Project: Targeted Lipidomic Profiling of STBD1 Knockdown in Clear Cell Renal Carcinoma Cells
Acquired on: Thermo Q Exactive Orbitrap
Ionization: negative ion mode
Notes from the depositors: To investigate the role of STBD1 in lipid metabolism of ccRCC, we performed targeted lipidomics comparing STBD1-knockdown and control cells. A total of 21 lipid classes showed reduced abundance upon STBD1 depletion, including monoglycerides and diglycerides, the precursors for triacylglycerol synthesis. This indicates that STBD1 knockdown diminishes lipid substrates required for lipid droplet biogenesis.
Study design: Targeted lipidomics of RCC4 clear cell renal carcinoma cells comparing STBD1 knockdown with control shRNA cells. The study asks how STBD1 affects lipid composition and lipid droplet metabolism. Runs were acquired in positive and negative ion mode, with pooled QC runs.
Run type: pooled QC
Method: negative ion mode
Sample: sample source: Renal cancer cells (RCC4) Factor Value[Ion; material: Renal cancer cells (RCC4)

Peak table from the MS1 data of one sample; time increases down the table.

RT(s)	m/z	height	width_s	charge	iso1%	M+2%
703	1035.623	4.4e4	11	1	61	-
703	889.620	3.2e4	11	-	-	-
703	815.554	2.4e4	21	-	-	-
703	790.533	2.3e4	6	-	-	-
703	1070.508	2.3e4	16	-	-	-
703	1103.610	2.3e4	8	-	-	-
703	928.519	2.2e4	16	-	-	-
703	716.561	2.2e4	10	-	-	-
703	294.953	2.0e4	15	-	-	-
705	626.573	6.5e4	6	-	-	-
705	970.596	3.2e4	24	1	47	-
706	709.544	1.8e5	8	1	43	7
706	928.628	1.2e5	16	1	56	22
706	996.614	6.8e4	21	1	49	-
706	708.547	3.9e4	8	-	-	-
706	850.611	2.8e4	15	1	54	42
706	699.515	2.7e4	11	-	-	-
706	248.984	2.5e4	54	-	-	-
708	769.624	1.7e5	8	1	45	-
708	1166.779	1.2e5	6	1	67	-
708	954.643	6.5e4	14	1	60	-
708	910.661	5.3e4	6	-	-	-
708	1022.632	3.6e4	14	-	-	-
708	737.594	3.5e4	15	-	-	-
708	1064.602	3.5e4	13	1	53	-
708	1234.766	3.1e4	6	-	-	-
708	936.671	2.8e4	16	1	63	-
708	229.920	2.5e4	70	-	-	-
708	883.692	2.4e4	8	-	-	-
708	1132.589	2.1e4	11	-	-	-
708	918.598	2.0e4	13	-	-	-
708	1129.748	1.8e4	8	1	94	-
708	986.586	1.8e4	10	-	-	-
708	367.907	1.7e4	19	-	-	-
708	726.540	1.6e4	13	-	-	-
708	877.629	1.6e4	10	-	-	-
709	757.595	5.2e4	19	-	-	-
709	816.657	4.7e4	7	-	-	-
709	325.863	1.9e4	16	-	-	-
709	718.856	1.6e4	10	-	-	-
711	1008.713	1.4e5	8	1	63	-
711	696.616	1.2e5	8	1	52	-
711	686.586	6.9e4	7	1	54	-
711	806.632	3.0e4	10	-	-	-
711	1163.753	1.9e4	21	-	-	-
713	678.606	1.2e5	6	-	-	-
713	743.614	1.2e5	6	1	50	-
713	1154.715	1.1e5	8	1	52	-
713	680.620	8.3e4	6	1	32	-
713	1494.942	7.4e4	8	1	97	-
713	794.616	7.2e4	10	-	-	-
713	840.606	6.5e4	8	-	-	-
713	912.671	5.3e4	24	-	-	-
713	668.578	5.0e4	10	-	-	-
713	1076.699	3.6e4	6	-	-	-
713	306.938	2.3e4	62	-	-	-
714	778.566	1.8e5	8	1	53	-
714	982.697	4.6e4	8	-	-	-
714	315.254	3.4e4	68	-	-	-
714	493.242	2.8e4	21	-	-	-
714	219.087	1.9e4	11	-	-	-
716	746.570	1.4e5	10	1	47	-
716	853.672	1.4e5	8	-	-	-
716	1060.712	1.3e5	7	-	-	-
716	980.618	1.2e5	6	1	56	44
716	1058.636	1.1e5	6	1	50	-
716	953.589	9.2e4	6	-	-	-
716	706.561	8.6e4	6	1	51	-
716	984.630	7.0e4	6	1	62	-
716	1022.585	6.9e4	8	-	-	-
716	898.698	6.5e4	6	-	-	-
716	939.648	6.3e4	8	1	82	-
716	674.491	6.0e4	6	-	-	-
716	672.495	5.9e4	6	-	-	-
716	421.227	4.3e4	10	-	-	-
716	938.633	4.3e4	6	-	-	-
716	1048.604	3.9e4	6	-	-	-
716	903.608	3.8e4	8	-	-	-
716	944.568	3.5e4	11	-	-	-
716	1126.623	3.0e4	10	-	-	-
716	345.192	2.9e4	21	-	-	-
716	973.589	2.3e4	23	-	-	-
716	229.181	2.3e4	23	-	-	-
716	322.914	2.2e4	13	-	-	-
716	1112.527	2.1e4	13	-	-	-
716	217.865	2.0e4	98	-	-	-
716	323.910	2.0e4	39	-	-	-
718	1291.861	8.8e4	6	1	75	-
718	206.942	3.8e4	11	-	-	-
718	317.951	3.7e4	11	-	-	-
718	211.097	3.5e4	15	-	-	-
718	233.155	2.6e4	59	-	-	-
718	210.949	2.4e4	39	-	-	-
718	255.197	2.3e4	103	-	-	-
718	243.124	2.2e4	28	-	-	-
718	249.964	2.1e4	15	-	-	-
718	213.077	1.8e4	112	-	-	-
718	225.149	1.5e4	46	-	-	-
719	840.574	1.9e5	13	1	51	-
719	864.577	1.7e5	8	1	56	-
719	954.599	1.1e5	8	1	41	37
719	527.447	5.2e4	7	-	-	-
719	1003.570	4.5e4	13	-	-	-
719	254.926	3.9e4	11	-	-	-
719	913.676	3.8e4	18	-	-	-
719	453.926	3.6e4	11	-	-	-
719	211.134	3.4e4	47	-	-	-
719	1189.767	3.4e4	18	1	64	-
719	379.269	3.1e4	16	-	-	-
719	387.239	3.0e4	45	-	-	-
719	1383.874	2.9e4	6	-	-	-
719	810.564	2.9e4	11	-	-	-
719	856.564	2.9e4	16	1	83	-
719	830.549	2.8e4	16	-	-	-
719	283.228	2.4e4	25	-	-	-
719	385.939	2.4e4	57	-	-	-
719	431.259	2.3e4	20	-	-	-
719	203.941	2.1e4	54	-	-	-
719	373.224	2.0e4	62	-	-	-
719	265.951	1.5e4	30	-	-	-
721	866.590	1.9e5	15	1	49	-
721	726.524	1.8e5	6	1	36	-
721	742.576	1.4e5	10	1	47	-
721	848.617	1.2e5	8	1	54	16
721	780.593	1.1e5	10	-	-	-
721	1030.742	9.7e4	6	-	-	-
721	908.561	9.2e4	13	1	68	-
721	976.549	6.0e4	10	1	66	-
721	644.599	5.0e4	8	-	-	-
721	729.615	4.7e4	6	-	-	-
721	1070.553	3.4e4	13	-	-	-
721	1044.536	3.3e4	8	-	-	-
721	871.627	3.1e4	11	-	-	-
721	852.665	2.4e4	6	-	-	-
723	724.526	1.6e5	8	1	59	-
723	995.664	1.2e5	10	1	51	14
723	700.610	1.2e5	8	1	49	-
723	916.606	3.3e4	6	-	-	-
723	799.673	3.2e4	11	1	47	-
723	918.655	3.2e4	8	-	-	-
723	692.581	2.9e4	6	-	-	-
723	1053.621	2.5e4	21	-	-	-
723	779.493	2.2e4	8	-	-	-
724	778.567	1.5e5	7	-	-	-
724	822.603	1.3e5	7	1	66	-
724	880.690	1.0e5	7	1	80	-
724	934.578	8.6e4	20	1	60	-
724	700.506	6.9e4	5	-	-	-
724	870.661	6.7e4	8	-	-	-
724	1072.713	6.5e4	6	-	-	-
724	698.510	5.9e4	5	-	-	-
724	807.613	5.5e4	8	-	-	-
724	1063.652	5.3e4	12	1	59	-
724	1002.565	4.4e4	20	-	-	-
724	1131.639	4.0e4	10	1	53	-
724	948.674	2.3e4	6	1	67	-
724	986.641	1.7e4	8	-	-	-
724	1138.539	1.7e4	10	-	-	-
726	806.612	5.8e4	6	-	-	-
726	1095.745	3.3e4	8	-	-	-
726	960.593	2.0e4	11	-	-	-
726	826.626	1.8e4	16	-	-	-
726	1199.629	1.6e4	8	-	-	-
727	901.664	6.1e4	11	1	45	-
727	215.868	2.6e4	52	-	-	-
727	1037.638	1.7e4	11	-	-	-
727	325.863	1.5e4	11	-	-	-
727	257.212	1.5e4	49	-	-	-
727	328.904	1.5e4	28	-	-	-
729	947.661	6.1e4	8	1	55	26
729	789.611	4.9e4	8	-	-	-
729	708.829	1.8e4	15	-	-	-
729	1265.982	1.7e4	36	-	-	-
731	744.592	4.1e4	16	1	55	-
731	279.857	1.8e4	15	-	-	-
731	786.844	1.6e4	10	-	-	-
732	1221.821	8.7e4	8	1	80	-
732	858.624	3.9e4	20	1	52	-
732	697.545	2.3e4	15	-	-	-
732	1176.821	1.7e4	7	-	-	-
732	231.871	1.6e4	11	-	-	-
734	1206.811	1.1e5	8	1	73	-
734	1274.799	3.2e4	7	-	-	-
734	782.610	2.9e4	8	-	-	-
734	1196.782	2.2e4	10	-	-	-
734	367.907	2.0e4	52	-	-	-
734	872.697	1.8e4	8	-	-	-
736	706.593	3.4e4	5	-	-	-
736	808.629	3.2e4	18	1	47	-
736	716.621	2.4e4	8	-	-	-
736	981.653	1.9e4	8	-	-	-
737	656.576	1.9e5	7	-	-	-
737	700.528	2.9e4	8	-	-	-
737	686.588	1.6e4	8	-	-	-
739	890.610	1.9e5	7	-	-	-
739	914.646	1.5e5	7	1	73	47
739	1238.753	1.4e5	7	1	68	50
739	754.567	1.4e5	7	1	59	-
739	845.679	1.4e5	11	-	-	-
739	1384.756	1.2e5	7	1	65	29
